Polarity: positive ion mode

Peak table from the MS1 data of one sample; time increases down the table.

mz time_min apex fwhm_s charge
285.241 6.99 1.4e4 3 1
725.554 6.99 5.8e4 2 1
808.577 6.99 3.3e4 3 1
780.549 6.99 2.1e4 2 1
806.562 6.99 9.5e3 3 1
867.538 6.99 9.0e3 2 1
754.532 6.99 7.9e3 3 1
588.258 6.99 6.5e3 4 -
441.187 6.99 6.2e3 3 -
572.368 7.00 1.1e4 2 1
411.767 7.00 8.1e3 2 -
583.265 7.00 7.6e3 4 1
529.253 7.00 7.2e3 4 -
279.612 7.00 6.7e3 4 -
302.614 7.00 6.2e3 4 -
403.230 7.00 5.8e3 3 -
269.643 7.00 2.8e4 5 -
566.276 7.00 1.5e4 4 1
518.253 7.00 1.5e4 5 -
261.653 7.00 1.4e4 4 2
540.241 7.00 1.2e4 4 -
539.246 7.00 7.9e3 4 -
512.284 7.00 7.9e3 4 2
279.093 7.01 5.4e4 1 -
963.637 7.02 4.3e4 3 1
493.808 7.02 1.2e4 4 2
271.980 7.02 7.4e3 4 -
483.837 7.02 5.0e4 3 -
310.310 7.02 4.4e4 4 1
461.264 7.02 4.4e4 4 1
538.245 7.02 3.2e4 4 -
504.535 7.02 2.7e4 3 -
464.535 7.02 2.5e4 3 -
483.949 7.02 2.1e4 4 -
985.612 7.02 1.6e4 4 1
500.242 7.02 1.4e4 5 -
421.269 7.02 1.1e4 3 1
520.771 7.02 9.8e3 3 -
760.923 7.02 8.4e3 4 2
459.215 7.02 6.5e3 5 -
273.163 7.03 2.0e4 5 -
290.138 7.03 1.1e4 5 -
442.391 7.03 6.8e3 3 1
541.802 7.03 6.2e3 3 -
781.949 7.03 9.7e3 3 2
788.611 7.03 7.6e3 10 -
177.957 7.03 6.5e3 7 -
502.796 7.03 6.3e3 4 2
514.333 7.04 2.9e4 4 2
533.305 7.04 8.3e3 3 2
500.800 7.04 8.2e3 4 -
531.309 7.04 1.8e4 3 2
541.294 7.04 1.2e4 3 2
311.162 7.04 1.1e4 4 -
526.043 7.05 6.0e4 3 -
627.469 7.05 3.0e4 3 1
526.178 7.05 2.7e4 3 -
184.073 7.05 2.1e4 5 -
291.168 7.05 9.8e3 5 -
282.673 7.05 3.1e4 5 2
552.332 7.05 1.8e4 3 2
273.670 7.05 1.8e4 4 2
294.185 7.05 1.6e4 5 2
805.022 7.05 1.4e4 3 2
530.376 7.05 1.1e4 4 -
808.029 7.05 8.9e3 3 1
291.645 7.05 8.9e3 5 2
527.484 7.05 7.8e3 2 -
839.521 7.05 6.8e3 3 2
294.691 7.05 6.7e3 3 -
794.995 7.05 6.7e3 2 2
546.779 7.06 2.9e4 4 -
646.276 7.06 2.2e4 6 1
535.356 7.06 1.4e4 3 2
332.628 7.06 7.8e3 5 2
375.216 7.06 7.5e3 3 3
290.664 7.06 3.6e4 5 -
625.313 7.06 1.4e4 5 -
592.345 7.06 1.1e4 5 1
554.334 7.06 1.1e4 3 2
626.303 7.06 9.9e3 3 1
614.337 7.06 9.0e3 4 1
546.899 7.06 7.9e3 2 -
303.193 7.06 7.1e3 5 -
631.329 7.07 2.8e4 5 1
323.638 7.07 1.4e4 5 2
600.403 7.07 7.8e3 4 1
315.648 7.07 6.4e3 5 2
630.301 7.07 5.9e3 5 -
724.530 7.08 1.1e4 4 -
429.323 7.09 6.8e3 4 -
273.650 7.11 1.3e4 4 2
441.295 7.11 7.2e3 4 1
530.321 7.12 2.9e4 4 1
490.326 7.12 1.1e4 3 -
367.320 7.13 1.1e4 4 1
140.998 7.13 1.6e4 38 -
503.243 7.13 8.4e3 4 -
425.266 7.14 3.7e4 3 1
403.283 7.14 2.4e4 3 1
